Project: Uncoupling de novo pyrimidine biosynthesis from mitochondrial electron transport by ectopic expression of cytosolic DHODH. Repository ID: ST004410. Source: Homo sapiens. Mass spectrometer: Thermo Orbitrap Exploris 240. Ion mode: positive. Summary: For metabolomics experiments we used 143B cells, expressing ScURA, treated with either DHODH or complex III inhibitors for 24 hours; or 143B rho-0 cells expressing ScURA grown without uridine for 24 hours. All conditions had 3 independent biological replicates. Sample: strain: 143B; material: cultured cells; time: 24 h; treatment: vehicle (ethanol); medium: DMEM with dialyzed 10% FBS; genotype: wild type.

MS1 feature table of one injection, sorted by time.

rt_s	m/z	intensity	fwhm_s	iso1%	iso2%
555	725.926	4.3e5	15	26	20
555	710.079	3.6e5	15	-	-
555	309.095	2.8e5	30	-	-
555	247.094	1.7e5	16	-	-
555	755.139	1.4e5	8	-	-
555	703.957	1.3e5	12	-	-
555	779.975	1.2e5	9	-	-
555	693.013	1.1e5	9	-	-
555	191.111	9.4e4	105	-	-
555	97.028	7.5e4	13	-	-
556	605.980	4.4e5	12	12	-
556	627.949	4.1e5	12	23	16
556	710.222	2.2e5	16	-	-
556	715.061	2.1e5	7	-	-
556	741.904	1.9e5	13	-	-
556	857.371	1.6e5	11	-	-
556	525.030	1.6e5	9	-	-
556	258.110	1.2e5	17	-	-
556	823.904	9.6e4	13	-	-
556	564.921	9.3e4	12	-	-
556	400.244	8.4e4	212	-	-
556	647.937	7.6e4	25	-	-
557	529.973	1.2e6	11	22	13
557	397.165	9.0e5	21	20	7
557	570.999	5.9e5	10	24	13
557	484.277	3.7e5	12	23	-
557	683.968	2.5e5	14	-	-
557	530.989	1.9e5	15	23	-
557	348.071	1.4e5	10	-	-
557	213.095	1.3e5	13	-	-
557	212.102	1.2e5	18	-	-
557	205.155	1.2e5	12	-	-
557	327.597	1.2e5	12	-	-
557	127.001	8.4e4	11	-	-
558	97.991	2.0e5	19	-	-
558	586.977	1.1e5	9	-	-
558	840.532	8.0e4	8	-	-
559	643.927	1.2e5	13	-	-
559	546.999	1.1e5	9	-	-
559	312.165	8.6e4	346	-	-
559	545.950	7.0e4	9	-	-
560	563.923	1.5e5	12	-	-
560	567.970	9.6e4	14	-	-
561	545.961	7.3e4	19	-	-
561	551.967	9.5e4	19	-	-
562	426.992	1.1e5	25	-	-
562	303.048	7.4e4	21	-	-
562	649.946	7.1e4	14	-	-
563	206.152	3.5e5	15	27	-
563	333.058	8.9e4	10	-	-
563	364.066	7.8e4	9	-	-
564	104.107	6.6e5	25	-	-
564	744.083	3.9e5	10	21	-
564	768.033	1.6e5	12	22	-
565	265.112	9.4e5	35	14	-
565	790.017	7.4e4	9	-	-
566	274.092	1.7e5	26	-	-
566	292.103	9.4e4	25	-	-
567	225.016	8.1e5	9	7	-
567	261.037	6.3e5	9	6	-
567	243.027	6.1e5	9	8	-
567	127.039	3.3e5	9	-	-
567	207.005	3.1e5	9	-	-
567	521.067	3.0e5	7	-	-
567	306.095	2.2e5	9	-	-
567	98.984	1.9e5	9	-	-
567	437.001	1.2e5	9	-	-
567	305.001	1.2e5	9	-	-
567	458.983	9.9e4	9	-	-
567	298.993	9.1e4	9	-	-
568	278.064	3.6e5	9	-	-
568	402.978	2.1e5	9	-	-
568	543.049	2.0e5	7	-	-
568	240.144	1.0e5	8	-	-
569	657.235	1.2e5	25	28	-
570	442.147	4.3e5	11	25	-
570	464.129	1.0e5	10	-	-
570	295.094	7.1e4	9	-	-
570	299.085	7.1e4	9	-	-
571	305.098	1.2e6	9	11	-
572	327.080	4.2e5	9	13	-
573	350.156	3.8e5	9	16	-
574	404.026	4.6e5	12	10	-
574	284.053	2.7e5	11	-	-
574	404.013	1.4e5	8	-	-
575	382.030	1.8e5	9	-	-
575	426.008	1.3e5	10	-	-
576	187.000	1.5e5	10	-	-
576	230.964	1.1e5	9	-	-
576	330.073	9.0e4	33	-	-
577	234.077	3.0e5	33	-	-
577	208.982	1.7e5	9	-	-
577	340.081	1.5e5	8	-	-
578	62.060	9.4e4	18	-	-
580	307.083	2.2e5	16	34	-
580	767.057	1.0e5	11	-	-
580	68.129	1.0e5	10	-	-
580	238.038	9.7e4	11	-	-
580	365.106	8.7e4	32	-	-
580	857.070	8.5e4	22	-	-
